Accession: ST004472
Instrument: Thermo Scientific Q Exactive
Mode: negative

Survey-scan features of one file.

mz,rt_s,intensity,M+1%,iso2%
443.990,475,3.1e5,-,-
783.670,475,3.1e5,-,-
406.990,475,3.1e5,-,-
425.657,475,2.4e5,-,-
433.492,475,2.0e5,-,-
588.660,475,1.9e5,-,-
765.337,475,1.9e5,-,-
946.008,475,1.9e5,31,-
483.319,475,1.7e5,-,-
839.503,475,1.7e5,-,-
835.009,475,1.6e5,128,-
196.973,475,1.6e5,-,-
728.670,475,1.5e5,-,-
696.330,475,1.3e5,-,-
356.482,475,1.3e5,-,-
305.977,475,8.9e5,-,-
436.487,475,7.2e5,-,-
427.653,475,5.9e5,-,-
693.335,475,5.4e5,-,-
275.481,475,4.4e5,-,-
276.479,475,4.3e5,-,-
692.004,475,2.0e5,-,-
554.656,475,1.9e5,-,-
278.477,475,1.5e5,-,-
352.989,476,4.0e5,-,-
480.656,476,3.1e5,-,-
802.004,476,2.6e5,-,-
676.999,476,2.1e5,-,-
178.949,476,2.1e5,-,-
144.066,476,1.6e5,-,-
231.953,476,1.6e5,-,-
159.085,476,1.3e5,-,-
194.976,476,1.3e5,-,-
942.013,476,1.3e5,-,-
516.990,476,4.0e5,-,-
661.328,476,1.6e5,-,-
768.665,476,1.4e5,-,-
263.113,476,1.2e5,-,-
110.917,476,5.0e5,-,-
112.999,476,2.4e5,-,-
802.669,477,2.0e5,-,-
93.034,479,2.1e5,-,-
118.001,479,2.1e5,-,-
137.024,479,1.9e5,-,-
159.030,479,1.3e5,-,-
231.992,480,6.1e5,9,-
256.040,480,3.1e5,-,-
224.007,480,2.3e5,-,-
79.957,480,1.3e5,-,-
152.002,480,3.6e5,-,-
169.007,480,2.1e5,-,-
145.050,480,1.8e5,-,-
258.921,480,1.6e5,-,-
115.003,480,2.2e5,-,-
116.004,481,3.2e5,-,-
198.954,481,2.4e5,-,-
330.919,481,2.6e5,27,41
88.004,482,3.1e5,-,-
74.024,482,1.9e5,-,-
312.908,482,1.3e5,30,47
208.934,482,6.3e5,-,-
140.986,482,4.8e5,-,-
210.931,482,2.8e5,-,-
96.970,482,2.7e5,-,-
96.922,482,2.0e5,-,-
130.889,482,1.9e5,-,-
128.892,482,1.8e5,-,-
137.986,483,1.4e5,-,-
261.088,483,1.3e5,-,-
99.009,483,1.3e5,-,-
115.040,483,5.6e5,-,-
72.993,483,1.4e5,-,-
74.024,483,1.9e5,-,-
118.041,483,1.3e5,-,-
129.055,484,3.4e5,-,-
106.041,484,1.6e5,-,-
413.104,484,1.9e5,-,-
94.965,484,2.6e5,-,-
191.082,485,4.9e5,12,-
141.980,485,2.6e5,-,-
235.072,486,8.4e5,13,-
411.107,486,5.8e5,-,-
193.013,486,4.4e5,-,-
114.031,486,2.1e5,-,-
195.010,486,1.6e5,-,-
250.981,486,1.3e5,-,-
132.012,486,2.4e5,-,-
130.996,487,2.7e5,-,-
293.078,487,2.0e5,-,-
175.001,487,2.2e5,-,-
130.957,487,1.8e5,-,-
319.139,487,1.5e5,-,-
118.969,487,1.4e5,-,-
272.034,487,1.2e5,-,-
128.999,487,4.0e5,-,-
276.978,487,3.2e5,-,-
297.031,487,2.6e5,-,-
189.034,487,2.1e5,-,-
191.019,487,1.8e5,-,-
321.112,487,1.4e5,-,-
195.088,487,1.3e5,-,-
190.037,488,5.0e5,-,-
116.972,488,4.3e5,-,-
226.012,488,2.2e5,-,-
148.040,488,2.0e5,-,-
155.911,488,7.8e5,14,80
142.998,488,6.4e5,6,-
173.004,488,6.0e5,-,-
227.067,488,3.0e5,-,-
74.024,488,1.7e5,-,-
224.067,488,4.2e5,13,-
287.964,488,3.4e5,11,-
140.035,488,3.3e5,-,-
205.050,488,1.9e5,-,-
210.983,488,1.9e5,-,-
173.009,488,1.8e5,-,-
184.025,488,1.8e5,-,-
265.037,488,1.4e5,-,-
159.905,488,1.4e5,-,-
170.024,488,1.3e5,-,-
225.051,488,1.3e5,-,-
85.029,489,4.0e5,-,-
96.045,489,1.7e5,-,-
305.056,489,3.9e5,-,-
150.056,489,2.2e5,-,-
228.000,489,1.6e5,-,-
243.098,489,1.5e5,-,-
259.039,489,1.2e5,-,-
228.993,489,7.9e5,7,-
341.032,489,2.3e5,-,-
274.002,489,2.2e5,-,-
256.236,489,2.1e5,-,-
192.030,489,2.0e5,-,-
71.013,489,1.7e5,-,-
262.058,489,1.7e5,-,-
296.029,489,1.5e5,-,-
111.009,489,1.2e5,-,-
130.087,490,3.8e5,-,-
186.924,490,1.9e5,-,-
220.032,490,1.7e5,-,-
185.928,490,1.7e5,-,-
136.891,490,6.1e5,-,-
258.055,491,1.0e6,-,-
283.264,491,7.2e5,-,-
208.986,491,5.2e5,-,-
294.032,491,4.4e5,11,-
138.019,491,3.9e5,-,-
87.045,491,3.8e5,-,-
194.045,491,3.1e5,-,-
225.026,491,3.1e5,-,-
329.152,491,2.0e5,-,-
74.024,491,1.6e5,-,-
97.965,491,1.4e5,-,-
146.024,491,1.4e5,-,-
197.808,492,2.3e5,-,-
195.810,492,1.7e5,-,-
162.839,492,1.2e5,-,-
160.842,492,1.2e5,-,-
171.102,492,1.6e5,-,-
246.056,493,1.6e5,-,-
74.024,493,1.6e5,-,-
101.061,493,4.5e5,-,-
135.894,494,2.4e5,-,-
223.029,494,3.2e5,-,-
256.039,494,2.0e5,17,-
373.034,494,2.3e5,18,-
73.029,495,9.4e5,-,-
211.953,496,1.9e5,-,-
321.051,497,1.8e5,-,-
288.018,498,1.7e5,-,-
162.042,499,5.6e5,-,-
632.300,499,3.1e5,-,-
243.135,499,1.8e5,13,-
309.043,500,3.0e5,-,-
633.304,500,1.2e5,-,-
74.024,500,1.4e5,-,-
236.004,501,1.3e5,-,-
155.009,502,3.9e5,7,-
74.024,502,1.4e5,-,-
111.020,503,3.0e5,-,-
273.066,503,5.2e5,10,-
156.018,503,1.8e5,-,-
250.048,503,1.8e5,-,-
130.051,505,4.2e5,-,-
74.024,505,1.7e5,-,-
83.025,507,4.8e5,-,-
124.984,507,4.6e5,-,-
106.041,507,2.9e5,-,-
276.066,508,2.6e5,-,-
267.095,508,2.6e5,-,-
89.051,509,1.5e5,-,-
336.062,509,1.4e5,-,-
183.037,510,1.3e5,-,-
307.112,511,1.8e5,-,-
127.001,512,1.4e5,-,-
88.998,512,2.0e5,-,-
176.002,513,2.2e5,-,-
103.074,513,2.3e5,-,-
74.024,513,1.3e5,-,-
90.028,515,4.7e5,-,-
